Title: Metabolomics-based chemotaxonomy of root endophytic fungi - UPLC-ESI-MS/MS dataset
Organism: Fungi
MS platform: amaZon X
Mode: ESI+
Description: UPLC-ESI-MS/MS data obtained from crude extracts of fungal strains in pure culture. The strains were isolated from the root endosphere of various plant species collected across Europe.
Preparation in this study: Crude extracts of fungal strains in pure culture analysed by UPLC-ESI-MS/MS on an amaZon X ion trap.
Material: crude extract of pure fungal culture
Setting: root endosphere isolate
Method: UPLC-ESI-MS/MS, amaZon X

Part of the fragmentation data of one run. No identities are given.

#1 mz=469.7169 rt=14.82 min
270.2543|999 / 452.1712|630 / 283.1395|596 / 451.1796|541 / 230.2737|522 / 450.1403|412 / 451.3595|406 / 453.2995|375 / 407.2799|371 / 423.2186|285 / 239.1270|260 / 271.2681|253 / 412.2332|253 / 358.2137|251 / 227.1501|246 / 368.3392|229 / 369.3836|206 / 440.3697|201 / 452.5031|200 / 365.1854|182 / 434.1568|169 / 393.1885|169 / 339.1440|157 / 359.2838|147 / 366.2072|147 / 424.3384|147 / 284.0825|144 / 405.2990|140 / 351.1057|139 / 425.2366|138 / 198.1608|136 / 314.3574|136 / 273.2060|135 / 279.1753|132 / 322.2001|128 / 308.1703|127.

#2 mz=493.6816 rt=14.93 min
381.2617|999 / 379.2324|432 / 382.2449|142 / 380.2856|98 / 447.4085|71 / 270.2786|57 / 474.3661|47 / 489.2892|47 / 475.4536|46 / 473.3742|46 / 424.4907|46.

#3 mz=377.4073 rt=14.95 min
293.1990|999 / 251.1576|420 / 253.1888|206 / 294.1793|184 / 183.1238|175 / 307.1984|166 / 297.2332|146 / 283.2057|111 / 252.1507|103 / 213.1565|97 / 269.2080|88 / 197.1583|82 / 157.1638|79 / 227.1756|78 / 171.1371|70 / 237.1584|69 / 311.2807|69 / 335.2255|67 / 155.0959|66 / 279.1701|64 / 223.1342|64 / 225.1442|59 / 209.1898|57 / 199.1297|55 / 195.0837|51 / 185.1434|50 / 308.1938|44 / 265.1993|42 / 321.2299|41 / 359.1301|41 / 211.2153|40.

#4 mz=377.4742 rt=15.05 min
293.1457|999 / 251.1627|353 / 294.2054|245 / 253.1644|225 / 307.1980|194 / 297.2469|177 / 283.2829|149 / 183.0940|127 / 252.1707|103 / 237.1407|98 / 223.1170|94 / 209.1656|91 / 213.1919|87 / 269.2684|80 / 335.2219|74 / 225.1521|74 / 227.1791|66 / 279.2251|60 / 195.1477|59 / 265.2107|56 / 185.1304|55 / 155.1352|55 / 157.1157|54 / 295.2106|51 / 197.1586|45 / 211.1259|44 / 311.2605|43 / 308.1854|41.

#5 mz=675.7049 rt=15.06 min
541.2991|999 / 389.1183|806 / 419.1346|389 / 657.3832|315 / 542.2285|279 / 390.0414|205 / 285.0289|182 / 390.2447|133 / 508.3107|117 / 617.2820|112 / 444.2771|101 / 390.9373|99 / 563.2565|93 / 420.1538|91 / 336.2309|73 / 528.7107|71 / 381.2101|67 / 516.1780|66 / 645.2582|65 / 630.4281|63 / 564.0541|63 / 493.2719|57 / 629.3273|56 / 543.3132|56 / 658.0125|56 / 549.2774|54 / 337.1468|52 / 420.8969|51 / 658.5205|50 / 449.3343|49 / 280.2091|47 / 562.5845|47 / 658.3141|45 / 542.2906|45 / 377.1156|42.

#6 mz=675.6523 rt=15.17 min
673.4558|999 / 563.3207|642 / 541.2944|581 / 657.3552|519 / 389.0860|361 / 350.2036|349 / 549.2460|346 / 658.5417|330 / 419.1660|274 / 420.2546|228 / 336.1681|219 / 365.2339|215 / 390.1430|204 / 392.2103|189 / 659.4159|178 / 564.2440|174 / 631.3577|170 / 511.3688|159 / 542.2716|156 / 602.3917|151 / 389.3583|148 / 547.2806|147 / 366.2986|144 / 629.3404|142 / 673.0677|141 / 550.2682|139 / 581.8356|134 / 319.2111|120 / 561.4016|120 / 618.3217|113 / 627.4053|112 / 662.2718|110 / 481.1712|109 / 630.5938|107 / 463.2410|107 / 337.2538|106.

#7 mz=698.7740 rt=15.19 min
501.3091|999 / 654.2935|698 / 519.3173|678 / 653.3092|610 / 385.2697|537 / 502.3464|316 / 655.2307|227 / 696.5092|224 / 533.2170|174 / 697.1387|127 / 386.3005|106 / 653.4903|83 / 521.2294|73 / 465.1343|72 / 520.2754|67 / 518.3074|61 / 429.2358|60 / 520.4725|59 / 515.2881|59 / 680.4110|59 / 239.2254|56 / 616.4726|56 / 679.3729|55 / 502.0541|55 / 559.7126|53 / 517.1041|51 / 445.3037|50 / 681.3754|50 / 639.5375|49 / 361.1649|47 / 500.9088|45 / 319.1968|45 / 541.4278|44 / 359.2308|44 / 253.3034|43 / 441.1786|43.

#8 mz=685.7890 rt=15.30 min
640.3638|999 / 641.1835|702 / 683.3983|609 / 552.1780|581 / 335.0531|427 / 430.0534|383 / 578.3031|271 / 668.2714|233 / 532.3972|217 / 608.2727|212 / 459.2716|209 / 196.1465|197 / 512.3654|179 / 551.6000|151 / 412.2410|150 / 638.6224|137 / 503.2711|128 / 441.9900|127 / 647.5847|118 / 413.2702|99 / 405.3647|93 / 599.1771|70 / 208.9579|67.

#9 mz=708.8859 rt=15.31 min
663.4006|999 / 664.3400|486 / 607.3195|231 / 608.3380|80 / 665.3049|70.

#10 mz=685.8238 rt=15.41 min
288.9919|999 / 640.2003|868 / 446.2411|727 / 642.0531|519 / 663.5203|395 / 531.3738|249 / 639.9288|236 / 552.6165|226 / 318.0527|144 / 612.3256|107 / 666.3610|89 / 586.4594|69.

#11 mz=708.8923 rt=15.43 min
663.3878|999 / 664.3111|477 / 607.3127|236 / 608.2965|130 / 665.3672|98.

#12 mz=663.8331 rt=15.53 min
607.3264|999 / 551.2830|599 / 608.2988|468 / 552.2715|277 / 495.2405|141 / 662.3159|82 / 496.2486|66 / 609.2650|65 / 553.2263|42.

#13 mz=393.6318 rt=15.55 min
268.1482|999 / 269.1984|585 / 267.1344|408 / 375.2987|373 / 335.2544|329 / 251.1647|232 / 309.1799|225 / 377.2795|212 / 337.2171|202 / 291.1871|200 / 199.0467|143 / 211.0130|118 / 347.2479|113 / 253.1479|105 / 310.2316|101 / 249.1079|100 / 311.2151|97 / 235.0770|94 / 213.1160|91 / 293.2514|86 / 349.2917|83 / 143.1125|81 / 376.3624|71 / 224.2001|68 / 265.0460|66 / 229.1678|66 / 225.0483|66 / 352.3564|61 / 239.1845|58 / 195.1255|55 / 321.3072|54 / 134.1072|54 / 292.1099|52 / 280.0258|50 / 237.0715|49 / 276.1468|49.

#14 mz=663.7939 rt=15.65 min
607.3461|999 / 551.2917|582 / 608.2856|361 / 552.2722|213 / 662.2832|195 / 495.3029|139 / 549.3420|71 / 496.2529|64 / 550.3171|60 / 609.2988|50.

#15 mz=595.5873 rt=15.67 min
593.4353|999 / 449.3784|588 / 549.4180|552 / 537.3053|515 / 507.3275|488 / 576.4131|342 / 509.2706|315 / 579.5457|286 / 577.3580|275 / 341.3632|227 / 312.2619|215 / 421.2599|213 / 379.2102|192 / 367.2946|189 / 578.6305|188 / 578.3215|186 / 548.2502|166 / 576.0860|162 / 475.2031|157 / 551.4709|155 / 533.3847|149 / 575.4231|147 / 337.2595|142 / 555.4213|140 / 339.3551|125 / 452.4598|121 / 538.3459|121 / 283.2037|117 / 229.0829|116 / 566.4442|114 / 539.3678|114 / 313.2378|113 / 547.3014|109 / 559.1425|108 / 317.2958|108 / 506.4331|102.

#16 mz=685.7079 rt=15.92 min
640.2986|999 / 641.3314|398 / 683.3816|327 / 681.3696|170 / 196.1261|123 / 639.9625|102 / 680.3514|72 / 682.4498|57 / 665.4146|53 / 214.1772|47 / 612.3257|44.

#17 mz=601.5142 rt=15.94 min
349.1554|999 / 599.4138|973 / 415.1638|618 / 319.2127|601 / 374.3281|380 / 416.2605|283 / 372.1562|244 / 531.3650|240 / 585.2031|216 / 557.2711|213 / 350.1342|173 / 321.2538|172 / 543.4394|158 / 371.1888|155 / 544.4564|145 / 283.2232|142 / 469.3197|140 / 502.3816|129 / 460.3622|128 / 584.5185|127 / 509.4597|124 / 583.3090|117 / 584.2119|109 / 571.2991|107 / 320.2014|98 / 337.1491|98 / 582.3734|96 / 291.1562|95 / 459.3247|95 / 327.1274|93 / 582.6493|91 / 380.3131|90 / 572.4996|85 / 566.4204|84 / 298.2712|84 / 433.2445|83.

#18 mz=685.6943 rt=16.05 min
640.2853|999 / 641.2440|353 / 683.4420|241 / 267.1204|91 / 391.2578|85 / 196.1327|82 / 373.2309|80 / 265.2248|62 / 642.3172|58 / 612.3415|53 / 375.2736|49 / 683.0578|45 / 563.2814|43 / 307.1359|41.

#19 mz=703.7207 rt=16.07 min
569.3254|999 / 419.1501|690 / 389.1653|634 / 502.2439|414 / 570.2897|400 / 685.4098|387 / 701.4528|310 / 390.0804|203 / 337.1661|194 / 420.1793|186 / 686.4082|165 / 329.1777|163 / 696.6968|163 / 285.1090|161 / 697.0211|139 / 687.3537|111 / 452.3783|100 / 684.2874|93 / 701.0977|89 / 421.1718|81 / 244.1389|79 / 599.3929|77 / 697.9937|77 / 437.1211|76 / 529.4288|74 / 270.8654|74 / 547.3589|74 / 502.3519|70 / 559.2213|69 / 693.3478|67 / 524.2411|65 / 674.3146|65 / 447.1234|64 / 669.1807|63 / 672.4572|63 / 338.1259|63.

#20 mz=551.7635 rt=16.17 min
549.5091|999 / 534.4797|435 / 463.3976|370 / 296.3026|250 / 298.3000|238 / 533.3688|234 / 323.3320|200 / 507.0986|191 / 327.2406|178 / 465.2419|170 / 313.1956|169 / 244.1995|168 / 510.2665|164 / 532.4051|157 / 183.1344|149 / 505.5338|146 / 509.3094|145 / 506.2294|144 / 352.3040|143 / 324.2786|141 / 397.2006|128 / 255.1052|126 / 540.6786|122 / 439.0652|117 / 462.5441|116 / 496.1045|113 / 301.0529|109 / 375.3031|106 / 435.2151|103 / 548.3793|103 / 339.1514|102 / 282.2069|101 / 302.3040|101 / 287.1114|92 / 338.1946|91 / 479.3343|91.

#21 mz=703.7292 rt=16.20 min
685.3458|999 / 701.4272|651 / 503.2518|560 / 684.5795|526 / 452.3057|478 / 657.2275|409 / 569.2755|402 / 687.5989|380 / 682.9374|348 / 505.3228|339 / 686.7455|311 / 639.4146|307 / 686.1790|293 / 495.2636|288 / 591.3961|287 / 536.6531|286 / 695.4336|283 / 640.2873|273 / 589.5851|266 / 656.8987|258 / 644.1161|246 / 658.0068|240 / 405.2988|234 / 575.3765|229 / 447.2865|227 / 683.3384|224 / 389.0858|219 / 685.5081|218 / 670.4334|215 / 563.5320|208 / 390.2505|200 / 502.2953|197 / 559.3960|197 / 701.5718|197 / 619.3492|192 / 582.1781|190.

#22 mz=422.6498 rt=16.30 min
336.2692|999 / 134.1230|481 / 337.2713|362 / 195.0927|251 / 148.1099|189 / 322.2550|173 / 296.2170|161 / 338.2776|128 / 377.2526|114 / 350.3494|90 / 274.1898|79 / 135.1315|68 / 297.2548|67 / 351.2886|61 / 196.0917|54 / 252.1704|53 / 162.0829|51 / 376.9254|46 / 194.1320|42 / 352.1946|40.

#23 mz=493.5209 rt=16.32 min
381.2368|999 / 382.1868|151 / 269.0646|151.

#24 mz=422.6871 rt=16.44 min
336.2561|999 / 134.1339|668 / 337.2540|606 / 148.1538|165 / 296.1551|130 / 350.3361|111 / 322.2209|110 / 338.2763|102 / 351.2416|82 / 377.2242|82 / 195.0623|70.

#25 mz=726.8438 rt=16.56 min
681.3669|999 / 682.3416|341 / 561.3254|81 / 724.4539|67 / 663.4142|44 / 483.5537|42.

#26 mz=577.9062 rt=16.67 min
576.3773|999 / 559.2487|480 / 535.3033|431 / 560.3057|308 / 551.3370|300 / 303.2956|292 / 467.2256|266 / 575.3535|256 / 311.1669|245 / 408.4612|236 / 465.2096|223 / 319.1156|194 / 533.2845|188 / 283.3546|162 / 262.0901|154 / 561.3012|154 / 552.3430|144 / 534.5839|140 / 465.3482|135 / 477.4030|133 / 263.1836|131 / 419.3656|127 / 436.2653|126 / 452.3406|125 / 519.3533|125 / 541.9636|125 / 238.0669|117 / 541.3901|116 / 428.3655|113 / 489.1780|112 / 380.3475|112 / 534.9084|109 / 393.1163|108 / 575.8679|107 / 474.8689|105 / 442.1779|103.

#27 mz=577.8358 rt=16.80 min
535.3846|999 / 559.2958|943 / 533.2946|694 / 265.1403|568 / 551.2923|564 / 558.3906|397 / 537.0831|393 / 465.2703|326 / 488.1998|309 / 279.3046|309 / 542.2087|302 / 464.1170|280 / 433.0418|279 / 467.2350|261 / 507.4009|241 / 405.2470|237 / 226.1805|232 / 560.4507|232 / 305.1158|227 / 533.0273|225 / 337.2967|219 / 497.3007|218 / 496.1527|218 / 463.2768|213 / 448.2219|201 / 555.4877|200 / 348.3041|198 / 532.2184|194 / 342.2716|191 / 449.2063|191 / 448.9930|191 / 504.1782|187 / 251.0844|186 / 534.9287|182 / 516.7324|174 / 537.7338|172.

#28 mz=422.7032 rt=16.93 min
336.2695|999 / 337.2519|294 / 322.2406|111 / 195.0856|103 / 148.1410|103 / 350.2473|88 / 351.2399|76 / 377.2261|64 / 134.1785|52 / 338.3121|51.

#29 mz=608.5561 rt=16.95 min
355.0330|999 / 551.2599|576 / 495.3079|556 / 547.2903|480 / 433.2757|432 / 309.0845|336 / 533.2493|326 / 381.2454|324 / 590.3976|305 / 552.2410|303 / 591.4081|303 / 481.1205|256 / 592.3947|247 / 571.2031|239 / 334.9622|238 / 479.1967|236 / 465.4532|232 / 327.0755|231 / 538.8667|225 / 331.2720|225 / 277.2407|223 / 219.1157|221 / 339.2743|219 / 282.1176|216 / 492.5530|215 / 480.7406|204 / 354.4144|202 / 576.4348|202 / 562.8346|199 / 561.3878|192 / 552.4333|187 / 437.2717|180 / 411.1418|176 / 443.2614|172 / 493.3969|169 / 440.1204|169.

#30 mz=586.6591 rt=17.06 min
530.3505|999 / 474.3202|612 / 531.3138|380 / 336.2625|348 / 475.2425|180 / 532.4108|68 / 568.4161|68 / 337.3267|54 / 393.1844|50 / 372.2000|48 / 567.4662|47 / 567.2753|40.

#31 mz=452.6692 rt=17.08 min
312.3414|999 / 239.0611|637 / 435.3151|473 / 178.1036|452 / 244.2632|419 / 313.3273|408 / 248.2443|393 / 316.3249|302 / 407.2857|265 / 189.1736|206 / 161.1700|188 / 326.2119|170 / 177.0914|162 / 215.1685|162 / 241.1475|158 / 317.2838|157 / 201.1393|147 / 255.1113|137 / 246.2101|130 / 302.2866|126 / 384.3851|125 / 436.3803|124 / 283.0895|123 / 203.1447|117 / 135.1481|114 / 173.0996|112 / 240.0822|109 / 434.8575|96 / 217.1981|96 / 311.2511|95 / 270.2278|94 / 328.2513|94 / 212.1237|94 / 434.3433|92 / 392.1135|89 / 163.1645|89.

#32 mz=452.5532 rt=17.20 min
312.3559|999 / 239.1264|455 / 435.1563|257 / 313.3884|252 / 244.2670|231 / 407.2715|138 / 326.2780|112 / 435.3779|80 / 434.8470|79 / 212.2158|71 / 436.0722|65 / 434.3635|63 / 408.3226|59 / 325.2062|58 / 270.2240|58 / 240.1411|54 / 311.3542|50 / 408.0158|49 / 177.0533|48 / 203.2606|47 / 328.2841|44 / 382.2941|42 / 433.3202|42.

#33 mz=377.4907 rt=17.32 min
293.1933|999 / 251.1507|428 / 307.1837|203 / 294.1723|195 / 253.1506|172 / 283.2122|143 / 297.2189|141 / 279.1764|97 / 227.1880|94 / 183.1430|93 / 213.1343|89 / 252.1467|88 / 197.1044|82 / 199.1539|79 / 335.2198|69 / 269.2440|59 / 223.1395|57 / 195.0913|55 / 237.1888|54 / 155.1035|51 / 225.1412|50 / 211.0985|48 / 309.2167|47 / 298.1974|42 / 295.2535|41 / 265.2258|40.

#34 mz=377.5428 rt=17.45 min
293.1801|999 / 251.1666|459 / 294.2159|235 / 307.2256|195 / 283.2921|149 / 297.2330|148 / 253.1863|146 / 252.1954|125 / 227.1268|118 / 183.0735|96 / 197.1295|90 / 237.1409|85 / 269.2136|82 / 213.1577|66 / 195.0954|66 / 151.1144|59 / 335.2157|57 / 265.1497|57 / 279.2675|53 / 155.1073|52 / 211.1191|50 / 311.2337|50 / 199.1806|45 / 223.1157|45 / 157.1047|44 / 171.0511|44.

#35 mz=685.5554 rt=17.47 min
429.0257|999 / 640.3207|887 / 666.6169|520 / 430.0339|517 / 641.2772|358 / 431.0391|317 / 667.5975|269 / 683.3362|229 / 355.0443|207 / 680.5984|180 / 679.5730|102 / 356.0443|92 / 432.0559|87 / 358.9389|73 / 681.6057|69 / 196.1093|64 / 214.1341|58 / 648.5317|58 / 665.5621|54 / 446.2501|52 / 612.2878|49 / 672.3711|45 / 668.3891|45 / 524.3556|43 / 639.3766|40 / 359.3451|40.

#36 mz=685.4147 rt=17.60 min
429.0356|999 / 666.6440|467 / 430.0195|319 / 667.5880|259 / 640.2994|254 / 431.0407|205 / 355.0604|154 / 668.5564|126 / 641.2916|89 / 268.9268|80 / 650.5204|62 / 356.0242|54 / 358.9371|53 / 683.3533|50 / 444.8837|49 / 648.6086|47 / 665.7635|47 / 365.0765|42 / 663.7841|40.

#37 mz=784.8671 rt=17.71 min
758.4036|999 / 502.2393|884 / 602.3865|816 / 761.0202|768 / 722.4178|725 / 767.4886|677 / 781.6250|661 / 768.0941|591 / 773.7910|519 / 551.2428|510 / 778.7595|501 / 613.2094|490 / 605.4365|464 / 601.4692|446 / 780.5074|433 / 750.3344|388 / 467.0532|383 / 458.3033|370 / 764.5251|370 / 446.3973|366 / 708.4909|362 / 767.7449|360 / 706.3039|350 / 721.4404|343 / 504.3360|331 / 523.1733|330 / 779.7845|322 / 404.0229|315 / 600.5789|311 / 691.0768|309 / 603.5696|300 / 738.4608|298 / 415.3352|295 / 774.7405|286 / 760.2097|284 / 643.6158|282.

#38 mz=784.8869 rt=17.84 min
504.2717|999 / 293.3060|872 / 779.7115|756 / 522.3663|707 / 781.7714|701 / 761.7429|599 / 766.0466|574 / 705.2944|527 / 773.7095|514 / 755.1157|501 / 765.7507|496 / 516.2109|467 / 639.0217|463 / 762.2003|450 / 744.4000|422 / 555.3657|392 / 759.2091|392 / 374.3343|391 / 461.6782|387 / 502.2095|385 / 779.4913|368 / 517.4908|364 / 683.2415|360 / 532.4906|355 / 680.6788|355 / 670.5839|350 / 738.4321|348 / 681.4907|344 / 505.1055|329 / 761.3683|328 / 734.0986|326 / 738.0847|314 / 763.0594|311 / 609.9905|306 / 729.4605|302 / 600.4597|302.

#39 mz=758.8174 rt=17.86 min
755.4293|999 / 746.8630|549 / 756.5227|468 / 737.1096|457 / 755.7565|450 / 753.9150|389 / 576.4805|325 / 754.5278|314 / 502.2773|314 / 753.5844|312 / 393.3664|300 / 575.4839|294 / 721.4930|237 / 754.7399|223 / 735.2493|220 / 738.8680|219 / 666.4209|218 / 442.6781|209 / 656.7930|199 / 751.5267|196 / 714.2765|193 / 447.1470|186 / 737.6845|185 / 685.5547|183 / 739.2643|181 / 630.1469|178 / 619.6780|177 / 443.3344|169 / 740.3716|165 / 428.9869|163 / 737.8965|161 / 738.2659|160 / 604.2734|159 / 609.6155|158 / 448.3344|154 / 711.8234|152.

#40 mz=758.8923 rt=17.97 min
674.3129|999 / 755.4512|960 / 738.5646|938 / 740.7672|640 / 711.2244|609 / 738.1864|596 / 741.2008|557 / 710.5420|556 / 741.6432|518 / 753.4970|510 / 740.0237|470 / 752.6712|462 / 752.3840|452 / 695.7095|451 / 720.5349|443 / 716.5045|442 / 718.5551|437 / 754.6226|427 / 478.0854|405 / 740.3976|400 / 756.1013|392 / 602.3656|387 / 537.1569|378 / 493.1157|372 / 678.8510|358 / 714.9300|350 / 742.3668|350 / 597.1848|346 / 616.0845|339 / 405.0360|339 / 520.1997|338 / 713.6430|329 / 310.0847|326 / 619.3911|318 / 573.3278|315 / 715.2535|310.
